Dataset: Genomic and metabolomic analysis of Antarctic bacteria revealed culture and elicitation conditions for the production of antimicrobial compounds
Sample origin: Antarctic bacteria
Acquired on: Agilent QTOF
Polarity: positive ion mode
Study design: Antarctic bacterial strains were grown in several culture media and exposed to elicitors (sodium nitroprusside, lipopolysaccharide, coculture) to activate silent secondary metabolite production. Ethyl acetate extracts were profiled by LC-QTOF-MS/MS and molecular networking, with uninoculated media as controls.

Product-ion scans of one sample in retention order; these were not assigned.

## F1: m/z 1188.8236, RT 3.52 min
peak_list = [(995.752,1),(1173.318,1),(1188.828,100)]

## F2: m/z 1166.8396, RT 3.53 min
peak_list = [(120.082,15),(502.294,5),(557.290,6),(592.361,5),(643.372,11),(661.392,54),(662.393,22),(663.399,4),(895.815,4),(1035.773,5),(1136.774,20),(1137.777,16),(1138.768,4),(1166.832,100)]

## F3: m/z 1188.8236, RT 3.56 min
peak_list = [(342.386,1),(645.388,2),(919.138,1),(1167.371,1),(1169.968,1),(1171.429,1),(1182.162,1),(1182.637,1),(1182.804,1),(1188.821,100)]

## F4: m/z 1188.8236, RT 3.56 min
peak_list = [(442.846,1),(494.086,1),(548.290,1),(626.346,2),(841.619,1),(896.657,1),(897.660,2),(942.664,1),(1038.914,2),(1078.293,2),(1115.898,1),(1133.829,2),(1158.783,1),(1188.823,100)]

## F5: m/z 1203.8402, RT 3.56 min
peak_list = [(627.411,1),(1200.158,1),(1203.845,100)]

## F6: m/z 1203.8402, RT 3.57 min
peak_list = [(178.104,1),(280.171,1),(311.285,1),(629.356,1),(675.419,1),(683.542,1),(824.623,1),(838.469,1),(942.676,1),(943.683,1),(1010.736,1),(1057.789,1),(1188.640,1),(1203.843,100)]

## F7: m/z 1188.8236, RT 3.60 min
peak_list = [(336.177,1),(343.071,1),(511.256,1),(850.021,1),(942.715,1),(943.672,1),(1145.818,1),(1164.435,1),(1188.824,100)]

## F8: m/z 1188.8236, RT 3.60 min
peak_list = [(401.938,1),(446.215,1),(579.429,2),(661.430,1),(908.632,1),(924.681,1),(1111.340,1),(1178.811,1),(1182.328,1),(1183.172,1),(1185.029,1),(1188.822,100)]

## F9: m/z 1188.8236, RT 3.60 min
peak_list = [(87.044,1),(233.178,2),(378.198,1),(619.400,2),(880.637,1),(923.693,1),(942.686,1),(997.700,1),(998.086,1),(1041.747,2),(1042.773,1),(1144.760,1),(1181.092,1),(1188.820,100)]

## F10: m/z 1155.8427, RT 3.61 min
peak_list = [(59.047,5),(455.740,7),(805.486,4),(809.900,1),(840.061,2),(1111.790,2),(1137.848,2),(1153.179,2),(1153.884,1),(1155.847,100)]

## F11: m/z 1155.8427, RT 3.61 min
peak_list = [(59.051,4),(87.041,2),(228.791,9),(245.150,5),(310.169,5),(355.197,4),(467.274,3),(730.500,2),(894.668,2),(943.669,3),(1129.824,4),(1140.266,2),(1153.346,4),(1155.841,100)]

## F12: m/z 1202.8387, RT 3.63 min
peak_list = [(318.203,1),(666.358,1),(751.423,1),(756.187,3),(912.675,1),(1010.776,1),(1056.744,1),(1058.113,2),(1138.769,1),(1195.201,1),(1196.401,1),(1196.614,1),(1200.049,1),(1202.838,100)]

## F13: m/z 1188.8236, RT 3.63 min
peak_list = [(627.671,1),(682.558,2),(756.899,1),(766.005,1),(944.682,1),(979.612,1),(1041.780,1),(1058.476,1),(1124.791,1),(1133.361,1),(1183.005,1),(1188.821,100)]

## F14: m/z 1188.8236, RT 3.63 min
peak_list = [(554.379,1),(596.331,1),(763.383,1),(880.659,3),(896.680,1),(899.473,1),(1041.792,1),(1054.953,1),(1167.125,1),(1171.533,1),(1183.293,1),(1183.671,1),(1186.091,1),(1188.824,100)]

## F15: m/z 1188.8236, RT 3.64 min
peak_list = [(59.050,2),(117.096,1),(175.131,1),(426.034,2),(436.929,2),(645.415,1),(684.373,2),(729.546,1),(795.616,2),(905.487,2),(942.657,2),(1041.740,1),(1042.740,2),(1188.821,100)]

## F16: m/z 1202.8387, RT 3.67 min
peak_list = [(636.320,1),(642.373,3),(956.675,1),(993.564,1),(997.366,2),(1002.822,2),(1009.760,1),(1055.758,1),(1138.793,1),(1158.832,2),(1187.697,1),(1196.304,1),(1198.386,1),(1202.838,100)]

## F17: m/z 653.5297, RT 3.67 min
peak_list = [(233.173,2),(298.209,1),(324.675,2),(341.306,2),(355.269,2),(361.968,2),(587.013,1),(621.541,4),(622.553,2),(651.984,4),(653.531,100)]

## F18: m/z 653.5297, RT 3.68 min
peak_list = [(111.850,1),(115.079,9),(116.080,7),(179.008,4),(263.224,1),(324.210,5),(341.305,10),(355.293,1),(356.288,1),(373.226,4),(622.555,6),(649.885,1),(653.531,100)]

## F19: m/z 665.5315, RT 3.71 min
peak_list = [(441.219,1),(552.330,1),(553.322,2),(610.392,1),(647.912,1),(665.533,100)]

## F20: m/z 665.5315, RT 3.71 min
peak_list = [(440.207,1),(496.263,1),(497.271,1),(553.323,1),(607.376,1),(608.410,1),(609.393,4),(610.394,1),(661.227,1),(665.531,100)]

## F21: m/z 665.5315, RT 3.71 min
peak_list = [(58.075,7),(88.090,8),(111.120,5),(180.994,3),(251.130,3),(327.077,4),(380.235,5),(385.156,4),(440.207,3),(441.207,16),(496.270,13),(497.270,19),(552.331,3),(665.533,100)]

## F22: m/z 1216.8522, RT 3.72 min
peak_list = [(1069.778,1),(1177.601,1),(1216.853,100)]

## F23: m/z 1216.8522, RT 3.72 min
peak_list = [(641.555,1),(661.546,1),(663.977,1),(838.477,1),(1172.809,1),(1216.853,100)]

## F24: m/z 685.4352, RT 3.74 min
peak_list = [(685.438,100),(685.876,1)]

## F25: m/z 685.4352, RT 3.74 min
peak_list = [(309.982,1),(685.438,100)]

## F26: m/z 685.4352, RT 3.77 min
peak_list = [(681.834,1),(685.438,100)]

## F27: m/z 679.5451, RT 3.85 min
peak_list = [(252.881,1),(311.290,6),(312.291,1),(511.235,1),(567.309,1),(623.365,3),(623.446,2),(624.393,1),(625.368,2),(664.449,1),(679.548,100)]

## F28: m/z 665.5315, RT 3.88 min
peak_list = [(157.127,2),(219.175,2),(270.703,3),(496.255,2),(496.277,1),(553.348,1),(609.403,2),(610.422,1),(665.531,100)]

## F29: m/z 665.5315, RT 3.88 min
peak_list = [(87.084,1),(99.077,2),(117.092,2),(159.111,1),(233.162,1),(497.265,2),(526.162,1),(552.321,4),(553.332,5),(554.224,1),(608.398,2),(609.409,7),(610.395,1),(665.531,100)]

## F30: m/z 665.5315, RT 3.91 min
peak_list = [(203.122,2),(379.778,6),(432.316,3),(442.200,4),(483.347,6),(484.365,2),(497.257,6),(498.353,1),(552.322,2),(553.329,2),(608.382,3),(609.396,3),(610.406,3),(665.533,100)]
